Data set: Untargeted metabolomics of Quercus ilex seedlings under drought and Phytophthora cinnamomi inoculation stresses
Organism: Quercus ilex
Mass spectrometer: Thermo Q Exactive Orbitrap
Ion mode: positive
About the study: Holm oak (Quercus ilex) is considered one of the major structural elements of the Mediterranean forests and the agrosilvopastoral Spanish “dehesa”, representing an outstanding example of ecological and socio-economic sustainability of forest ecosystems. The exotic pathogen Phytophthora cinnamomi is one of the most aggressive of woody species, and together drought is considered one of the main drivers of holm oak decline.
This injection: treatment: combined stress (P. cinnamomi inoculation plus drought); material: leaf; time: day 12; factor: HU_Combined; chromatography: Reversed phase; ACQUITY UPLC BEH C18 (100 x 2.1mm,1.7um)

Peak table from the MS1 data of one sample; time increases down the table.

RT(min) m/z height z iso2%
3.94 429.2090 9.6e6 1 4
3.94 315.0706 5.8e6 1 -
3.94 153.0179 2.2e6 - -
3.94 133.1010 2.2e6 1 -
3.94 288.2166 1.9e6 1 -
3.94 260.1853 1.5e6 1 -
3.94 95.0853 1.4e6 - -
3.94 139.1115 1.3e6 - -
3.95 209.1146 1.2e7 1 -
3.95 151.1115 3.2e6 1 -
3.95 93.0697 2.7e6 1 -
3.95 123.1166 1.7e6 1 -
3.95 169.0494 1.4e6 - -
3.95 469.1310 2.1e6 1 -
3.96 467.1882 4.4e6 1 4
3.97 265.1432 1.1e7 1 -
3.98 131.0701 6.5e6 1 -
3.98 521.1834 3.1e6 1 -
3.98 477.0997 2.7e6 1 -
3.98 281.1468 2.6e6 1 -
3.98 259.1649 2.2e6 1 -
3.98 177.0755 2.0e6 - -
3.98 194.1021 1.9e6 - -
3.99 134.9963 3.8e6 - -
3.99 731.1598 5.8e6 1 10
3.99 441.0810 3.3e6 1 -
3.99 503.2092 3.2e6 1 -
4.00 344.1335 3.9e6 1 -
4.00 371.1308 1.6e6 1 -
4.00 167.0675 2.1e6 - -
4.01 127.0751 1.7e6 - -
4.01 163.0751 1.5e6 1 -
4.01 185.0806 5.8e6 1 -
4.01 347.1332 1.7e6 1 -
4.02 211.1302 1.3e7 1 -
4.02 135.1166 8.7e6 1 -
4.02 439.1228 4.7e6 1 -
4.02 134.9962 3.9e6 - -
4.02 216.0878 3.7e6 1 -
4.02 421.1122 2.5e6 1 -
4.02 581.1647 2.4e6 1 10
4.02 305.1567 1.9e6 1 -
4.02 461.1046 1.9e6 1 -
4.02 349.0889 1.6e6 - -
4.02 109.1010 1.6e6 - -
4.03 259.1173 3.5e6 1 -
4.03 167.0701 1.9e6 - -
4.03 317.1015 1.9e6 1 -
4.03 304.1751 1.5e6 1 -
4.04 231.1125 4.4e6 1 -
4.04 147.0438 2.2e6 1 -
4.05 371.1671 2.5e6 1 -
4.05 521.1833 4.6e6 1 5
4.05 227.1248 2.4e6 1 -
4.06 156.1017 1.2e7 1 -
4.06 373.1827 1.4e6 1 -
4.07 351.1546 5.4e6 1 -
4.07 209.1533 3.9e6 1 -
4.07 193.0858 3.6e6 1 -
4.07 429.2088 2.9e6 1 -
4.07 307.0921 2.7e6 1 -
4.07 395.1306 2.7e6 1 -
4.07 232.1903 1.8e6 1 -
4.07 434.1650 1.6e6 1 -
4.07 649.2118 1.4e6 - -
4.07 227.1638 2.2e6 1 -
4.08 221.0780 2.1e6 1 -
4.08 391.1569 1.4e6 1 -
4.09 204.1592 3.2e6 1 -
4.09 551.1725 1.6e6 1 -
4.09 151.1115 6.9e6 1 -
4.09 93.0697 6.5e6 1 -
4.09 123.1166 4.0e6 1 -
4.09 133.1010 3.4e6 1 -
4.09 95.0853 2.3e6 1 -
4.09 293.0288 2.1e6 1 -
4.09 184.0965 1.8e6 1 -
4.09 421.1674 1.6e6 1 -
4.09 169.0856 1.3e6 - -
4.10 438.1024 2.8e6 1 -
4.10 134.9962 4.0e6 - -
4.10 225.1230 3.9e6 1 -
4.10 731.1597 2.0e6 1 12
4.10 275.0909 1.7e6 1 -
4.11 109.0646 1.6e6 - -
4.12 482.1650 1.8e6 1 -
4.12 349.0912 1.8e6 1 -
4.12 221.1169 1.6e6 1 -
4.12 279.1199 1.4e6 1 -
4.12 360.1437 1.1e7 1 3
4.13 153.0544 1.4e6 - -
4.13 319.1496 4.2e6 1 -
4.14 324.1050 1.2e7 1 2
4.14 185.0778 1.0e7 1 -
4.14 182.0809 4.0e6 1 -
4.14 501.1570 3.6e6 1 -
4.14 140.0704 2.9e6 1 -
4.14 449.1624 2.2e6 1 -
4.14 347.1807 2.0e6 1 -
4.14 496.2017 1.8e6 1 -
4.14 284.1125 1.5e6 1 -
4.14 206.0810 1.4e6 - -
4.14 479.1731 1.4e6 - -
4.14 163.0598 1.3e6 - -
4.14 426.2326 3.0e6 1 -
4.14 213.1120 2.5e6 1 -
4.14 249.1329 2.3e6 1 -
4.14 219.1224 2.1e6 1 -
4.14 127.0751 1.9e6 - -
4.14 165.0908 1.5e6 1 -
4.14 195.1016 1.5e6 - -
4.14 201.1119 1.3e6 - -
4.15 156.1017 3.2e6 1 -
4.15 209.0441 2.4e6 1 -
4.15 183.1014 1.9e6 1 -
4.15 219.0625 5.6e6 1 -
4.15 393.0785 1.6e6 1 -
4.16 325.1252 3.2e6 1 -
4.16 391.1569 1.8e6 1 -
4.16 185.1171 1.4e6 - -
4.16 303.1434 1.4e6 - -
4.16 375.1069 1.3e6 1 -
4.17 227.1276 1.7e6 1 -
4.17 317.1204 9.9e6 1 -
4.17 312.1649 2.8e6 1 -
4.17 179.0700 2.6e6 1 -
4.18 147.0438 5.4e6 1 -
4.18 357.1151 2.8e6 1 12
4.18 265.1043 2.4e6 1 -
4.18 371.1671 1.7e6 1 -
4.18 243.1224 1.4e6 1 -
4.19 309.0965 1.3e6 1 -
4.19 483.1466 5.0e6 1 -
4.19 495.1466 2.1e6 1 -
4.20 289.0704 9.7e6 1 -
4.20 372.2012 6.0e6 1 3
4.20 389.1777 1.8e6 1 -
4.20 365.0992 1.3e6 - -
4.20 385.2804 5.6e6 1 -
4.20 503.2091 4.7e6 1 -
4.20 601.1308 3.9e6 1 8
4.20 387.1280 3.0e6 1 -
4.20 107.0489 2.6e6 1 -
4.21 339.2751 1.8e6 1 -
4.21 372.1437 8.2e6 1 3
4.21 385.1464 1.6e6 - -
4.22 405.1362 3.7e6 1 -
4.22 411.1256 1.8e6 1 -
4.22 403.1019 8.9e6 1 4
4.22 227.1248 2.8e6 1 -
4.23 129.0544 3.6e6 - -
4.23 173.0285 4.9e6 - -
4.23 134.9962 4.1e6 - -
4.23 367.1018 2.1e6 1 -
4.24 504.2280 4.9e6 1 5
4.24 469.1909 2.9e6 1 11
4.24 363.1432 2.3e6 1 9
4.24 565.1883 1.9e6 1 -
4.24 438.1387 1.8e6 1 -
4.24 131.0489 1.3e6 - -
4.24 263.0778 3.1e6 2 -
4.24 237.0729 2.6e6 1 -
4.24 163.0751 2.4e6 1 -
4.24 346.1279 1.7e6 - -
4.24 393.1535 1.4e6 1 -
4.25 167.1427 2.3e6 1 -
4.26 262.2010 1.1e7 1 -
4.26 227.1637 1.9e6 1 -
4.27 449.1621 1.8e6 1 -
4.27 386.1591 5.6e6 1 4
4.27 134.9962 4.0e6 - -
4.27 193.0831 2.1e6 1 -
4.27 227.0910 1.7e6 - -
4.27 358.1490 1.6e6 1 -
4.28 521.1833 1.0e7 1 4
4.28 387.1279 7.7e6 1 -
4.28 409.1098 5.0e6 1 -
4.28 425.1410 4.0e6 1 -
4.28 404.1546 3.2e6 1 -
4.28 313.0677 2.8e6 1 23
4.28 499.2013 2.1e6 1 -
4.28 286.1281 1.8e6 1 -
4.28 432.1857 1.5e6 1 -
4.28 269.1015 1.3e6 - -
4.28 171.0986 3.1e6 - -
4.28 317.1205 2.6e6 1 -
4.28 420.1856 2.0e6 1 -
4.28 379.1381 1.9e6 1 -
4.28 389.1776 1.8e6 1 -
4.28 516.2278 1.3e6 1 -
4.29 391.1568 3.1e6 1 -
4.29 378.1177 1.7e6 1 -
4.29 481.1671 1.3e6 - -
4.29 223.0936 4.5e6 1 -
4.29 453.1359 3.9e6 1 -
4.30 225.1482 9.9e6 1 -
4.30 209.1145 8.0e6 1 -
4.30 199.0598 3.8e6 1 -
4.30 93.0697 2.4e6 1 -
4.30 207.0988 1.9e6 1 -
4.31 439.1226 4.5e6 1 -
4.31 167.1064 3.4e6 1 -
4.31 427.1931 1.9e6 1 -
4.31 373.1827 1.7e6 1 -
4.31 129.0907 1.6e6 - -
4.31 335.1331 7.0e6 1 3
4.31 349.1488 4.9e6 1 -
4.31 429.2088 4.4e6 1 -
4.31 151.1115 2.8e6 - -
4.31 191.0910 2.2e6 1 -
4.31 366.2358 1.7e6 1 -
4.31 391.0994 1.7e6 - -
4.31 424.2534 1.7e6 1 -
4.31 195.0987 1.6e6 - -
4.32 145.0856 5.2e6 1 -
4.32 191.1427 3.5e6 1 -
4.32 363.1433 3.2e6 1 -
4.32 565.1883 3.1e6 1 -
4.32 227.1637 1.6e6 - -
4.32 131.0489 1.5e6 - -
4.32 147.0438 2.7e6 1 -
4.32 165.0543 2.5e6 1 -
4.32 219.1012 1.8e6 - -
4.32 291.0471 1.5e6 - -
4.34 211.0963 1.8e6 - -
4.34 436.1231 1.5e6 1 -
4.34 522.1859 1.5e6 - -
4.34 358.2695 1.3e6 - -
4.34 289.0703 8.9e6 1 -
4.34 471.0187 5.9e6 1 6
4.34 199.0962 3.7e6 1 -
4.34 499.2013 2.0e6 1 -
4.34 179.0699 2.0e6 - -
4.34 271.0596 1.9e6 1 -
4.34 221.0780 1.7e6 - -
4.34 181.0857 1.7e6 - -
4.34 473.1046 1.6e6 1 -
4.34 197.0806 1.5e6 - -
4.35 405.1360 2.6e6 1 -
4.35 222.0757 8.9e6 1 -
4.35 339.1658 2.4e6 1 -
4.36 439.1803 5.9e6 1 5
4.36 219.1223 5.9e6 1 -
4.36 406.1101 3.3e6 1 -
4.36 248.0725 3.3e6 2 -
4.36 502.2485 3.2e6 1 -
4.36 426.2327 2.0e6 1 -
4.36 183.1013 1.8e6 - -
4.36 213.1119 1.6e6 - -
4.36 249.1329 1.4e6 - -
4.37 153.1271 5.2e6 1 -
4.37 193.1221 3.8e6 1 -
4.37 205.1220 3.2e6 1 -
4.37 211.1300 2.6e6 1 -
4.37 135.1165 1.9e6 1 -
4.37 506.2224 1.7e6 1 -
4.37 263.1249 1.4e6 - -
4.38 449.1622 6.9e6 1 4
4.38 511.1777 4.5e6 1 -
4.38 223.1324 3.4e6 1 -
4.38 349.1828 2.6e6 1 -
4.38 187.1325 2.0e6 - -
4.38 127.0751 1.7e6 - -
4.38 153.0907 1.7e6 - -
4.38 171.0985 1.4e6 - -
4.38 522.1968 1.4e6 - -
4.38 123.0438 9.0e6 1 -
4.38 347.1307 6.1e6 1 10
4.38 227.1637 5.1e6 1 -
4.38 163.0750 4.6e6 1 -
4.38 191.1427 4.4e6 1 -
4.38 203.0675 3.9e6 1 -
4.38 121.1009 3.6e6 1 -
4.38 227.1248 3.2e6 1 -
4.38 201.0519 3.0e6 1 -
4.38 175.1478 2.5e6 1 -
4.38 342.1753 2.3e6 1 -
4.38 473.1985 2.2e6 1 11
4.38 163.1478 2.2e6 1 -
4.38 173.1321 2.1e6 1 -
4.38 133.1009 1.7e6 - -
4.38 107.0853 1.6e6 - -
4.38 344.2273 1.5e6 1 -
4.38 167.1427 1.5e6 - -
4.38 389.2163 1.5e6 1 -
4.38 452.2845 1.4e6 1 -
4.38 371.2057 1.4e6 1 -
4.38 363.1066 1.3e6 - -
4.39 424.2534 8.8e6 1 4
4.39 129.0543 3.6e6 - -
4.39 371.1668 3.1e6 1 -
4.39 165.0907 2.3e6 1 -
4.39 153.0543 6.2e6 1 -
4.39 275.0909 3.6e6 1 -
4.39 493.1596 1.7e6 1 -
4.40 441.1724 1.2e7 1 4
4.40 507.1677 1.6e6 1 -
4.40 257.1379 3.7e6 1 -
4.41 499.2013 3.5e6 1 -
4.42 223.0938 5.7e6 1 -
4.42 470.3693 2.9e6 1 -
4.42 516.2279 2.4e6 1 -
4.42 201.1119 2.1e6 1 -
4.42 129.0544 3.5e6 - -
4.42 169.0856 3.2e6 1 -
4.43 129.0908 2.4e6 1 -
4.43 322.1733 2.2e6 1 -
4.43 195.0987 2.1e6 1 -
4.43 407.0942 1.3e6 1 -
4.44 373.1827 2.5e6 1 -
4.44 309.1416 1.8e6 1 -
4.44 211.0964 1.4e6 1 -
4.45 307.1384 1.7e6 - -
4.45 251.0885 1.7e6 1 -
4.45 329.1202 2.5e6 1 -
4.45 171.1013 2.4e6 1 -
4.45 289.1278 1.8e6 1 -
4.45 323.1097 1.5e6 1 -
4.46 225.1093 2.8e6 1 -
4.46 147.0438 5.6e6 1 -
4.46 137.0595 5.3e6 1 -
4.46 408.1283 4.9e6 1 -
4.46 339.1070 3.3e6 1 -
4.46 293.1468 1.9e6 1 -
4.46 361.0891 1.6e6 1 -
4.46 438.1024 1.6e6 1 -
4.46 419.1518 1.5e6 1 15
4.47 249.1119 1.1e7 1 -
4.47 605.2196 5.0e6 1 6
4.47 109.0646 3.6e6 1 -
4.47 207.0988 2.9e6 1 -
4.47 511.1780 1.4e6 1 -
4.47 379.1358 8.4e6 1 3
4.47 600.2643 2.1e6 1 -
4.47 267.1223 1.7e6 - -
4.48 227.1250 5.3e6 1 -
4.48 374.1803 4.2e6 1 -
4.48 425.1412 4.1e6 1 -
4.48 420.1860 2.6e6 1 -
4.48 295.0785 1.5e6 1 -
4.49 193.0858 6.4e6 1 -
4.49 449.1623 4.4e6 1 -
4.49 169.0493 3.4e6 1 -
4.49 547.1415 2.5e6 1 -
4.49 411.1256 2.0e6 1 -
4.49 522.1970 1.9e6 1 -
4.49 195.1017 1.8e6 - -
4.49 507.1678 1.5e6 1 -
4.49 432.1650 1.4e6 1 -
4.49 125.0387 3.1e6 - -
4.49 515.1865 3.1e6 1 -
4.49 501.1937 2.1e6 1 -
4.50 346.1493 9.2e6 1 3
4.50 467.1518 3.8e6 1 -
4.50 211.1301 2.3e6 1 -
4.50 209.0442 2.6e6 1 -
4.51 374.1596 1.6e6 1 -
4.51 409.1110 1.4e6 1 -
4.51 405.1362 4.6e6 1 4
4.51 373.1829 1.9e6 - -
4.51 215.1249 1.3e6 - -
4.52 134.9962 4.6e6 - -
4.52 325.1390 2.9e6 1 -
4.52 219.1013 2.6e6 1 -
4.52 366.2118 1.5e6 1 -
4.52 305.0652 1.4e6 1 -
4.53 249.1119 1.2e7 1 -
4.53 370.1704 9.2e6 - -
4.53 335.1332 7.1e6 1 3
4.53 145.0857 5.2e6 1 -
4.53 349.1489 4.8e6 1 -
4.53 398.2015 3.6e6 1 -
4.53 605.2196 3.0e6 1 7
4.53 600.2643 2.0e6 1 -
4.53 363.1433 2.0e6 1 -
4.53 267.1224 1.6e6 - -
4.53 565.1884 1.6e6 1 -
4.54 191.0911 2.0e6 - -
4.54 391.1382 1.8e6 1 -
4.54 409.1828 9.7e6 1 4
4.54 207.1377 5.2e6 1 -
4.54 404.2274 2.9e6 1 -
4.55 471.2067 1.3e7 1 4
4.55 408.1284 3.1e6 1 -
4.55 255.0803 1.7e6 2 -
4.56 134.9963 4.5e6 - -
4.56 213.1119 2.4e6 1 -
4.56 207.0988 2.1e6 1 -
4.56 499.2014 1.8e6 1 -
4.56 397.1465 1.7e6 1 -
4.56 185.1170 1.6e6 - -
4.56 392.1909 1.5e6 1 -
4.56 488.2332 1.4e6 1 -
4.57 521.1834 8.5e6 1 5
4.57 389.1777 3.1e6 1 -
4.57 563.1541 1.7e6 1 -
4.57 195.0987 2.0e6 1 -
4.58 405.1362 4.0e6 1 -
4.58 340.2590 1.6e6 1 -
4.59 153.1272 8.6e6 1 -
